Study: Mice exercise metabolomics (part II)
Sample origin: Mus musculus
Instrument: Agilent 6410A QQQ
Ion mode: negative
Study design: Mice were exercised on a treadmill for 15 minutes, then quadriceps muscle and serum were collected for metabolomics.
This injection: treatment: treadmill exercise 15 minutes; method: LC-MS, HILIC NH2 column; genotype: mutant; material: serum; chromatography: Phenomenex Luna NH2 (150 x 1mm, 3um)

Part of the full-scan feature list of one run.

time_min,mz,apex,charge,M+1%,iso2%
1.87,410.327,2.4e3,-,-,-
1.87,772.531,2.4e3,-,-,-
1.87,447.271,1.0e3,-,-,-
1.87,902.525,9.7e2,-,-,-
1.87,391.261,9.4e2,-,-,-
1.87,880.022,8.3e2,-,-,-
1.89,803.566,1.8e3,-,-,-
1.89,740.505,1.6e3,-,-,-
1.89,738.518,8.9e2,-,-,-
1.89,924.521,8.6e2,-,-,-
1.90,770.534,2.2e3,-,-,-
1.90,763.538,2.2e3,-,-,-
1.90,585.345,1.3e3,-,-,-
1.90,661.497,8.6e2,-,-,-
1.92,393.276,1.7e3,-,-,-
1.92,487.283,1.5e3,-,-,-
1.92,800.554,1.1e3,-,-,-
1.94,823.578,1.4e3,-,-,-
1.94,689.528,7.8e2,-,-,-
1.94,513.302,7.7e2,-,-,-
1.95,802.562,3.4e3,-,-,-
1.95,761.580,3.3e3,-,-,-
1.95,770.541,2.6e3,-,-,-
1.95,657.537,1.9e3,-,-,-
1.95,742.541,1.6e3,-,-,-
1.95,614.526,1.6e3,1,55,-
1.95,586.498,1.5e3,1,44,-
1.95,877.584,1.3e3,-,-,-
1.95,786.519,1.2e3,-,-,-
1.95,436.293,1.2e3,-,-,-
1.95,605.482,1.2e3,-,-,-
1.95,756.555,1.1e3,1,65,-
1.95,263.119,9.6e2,-,-,-
1.95,386.289,8.1e2,-,-,-
1.97,656.561,3.4e3,-,-,-
1.97,854.577,3.4e3,1,54,96
1.97,778.561,3.1e3,1,57,77
1.97,824.569,3.0e3,1,48,-
1.97,832.596,2.7e3,1,61,-
1.97,744.554,2.6e3,-,-,-
1.97,776.564,2.5e3,-,-,-
1.97,631.498,2.2e3,1,39,-
1.97,830.582,2.2e3,1,59,-
1.97,390.294,2.0e3,-,-,-
1.97,742.533,1.8e3,-,-,-
1.97,670.585,1.7e3,-,-,-
1.97,529.462,1.6e3,-,-,-
1.97,721.483,1.5e3,-,-,-
1.97,745.507,1.4e3,-,-,-
1.97,753.560,1.1e3,-,-,-
1.97,659.524,9.6e2,-,-,-
1.97,663.522,9.0e2,-,-,-
1.97,695.466,8.9e2,-,-,-
1.97,616.512,8.4e2,-,-,-
1.97,886.558,8.2e2,-,-,-
1.97,647.470,7.9e2,-,-,-
1.99,723.515,3.0e3,1,66,-
1.99,364.358,2.8e3,1,28,-
1.99,685.575,2.8e3,-,-,-
1.99,778.556,2.8e3,1,63,86
1.99,426.356,2.8e3,-,-,-
1.99,705.575,2.7e3,-,-,-
1.99,747.516,2.4e3,-,-,-
1.99,697.497,2.3e3,1,57,-
1.99,671.483,1.9e3,1,44,-
1.99,639.536,1.8e3,-,-,-
1.99,227.202,1.7e3,-,-,-
1.99,798.643,1.6e3,-,-,-
1.99,638.569,1.5e3,-,-,-
1.99,686.586,1.5e3,-,-,-
1.99,730.555,1.4e3,-,-,-
1.99,285.222,1.4e3,-,-,-
1.99,719.471,1.4e3,1,61,-
1.99,810.537,1.3e3,1,54,-
1.99,777.556,1.3e3,-,-,-
1.99,671.586,1.2e3,1,67,-
1.99,667.549,1.2e3,-,-,-
1.99,722.488,1.2e3,-,-,-
1.99,860.593,1.0e3,-,-,-
1.99,637.515,9.6e2,-,-,-
1.99,718.537,9.6e2,-,-,-
1.99,899.508,9.3e2,-,-,-
1.99,550.522,9.1e2,-,-,-
1.99,634.610,9.0e2,-,-,-
1.99,809.625,8.9e2,-,-,-
1.99,684.422,7.9e2,-,-,-
2.00,704.575,3.4e3,-,-,-
2.00,412.343,3.4e3,-,-,-
2.00,562.521,3.2e3,1,44,-
2.00,350.308,3.1e3,-,-,-
2.00,812.538,3.1e3,1,56,-
2.00,327.233,3.1e3,1,36,-
2.00,334.312,3.0e3,1,35,-
2.00,832.587,2.8e3,1,59,-
2.00,649.504,2.8e3,1,44,-
2.00,165.042,2.6e3,-,-,-
2.00,729.562,2.5e3,-,-,-
2.00,758.570,2.1e3,1,64,-
2.00,303.234,1.9e3,-,-,-
2.00,771.534,1.8e3,-,-,-
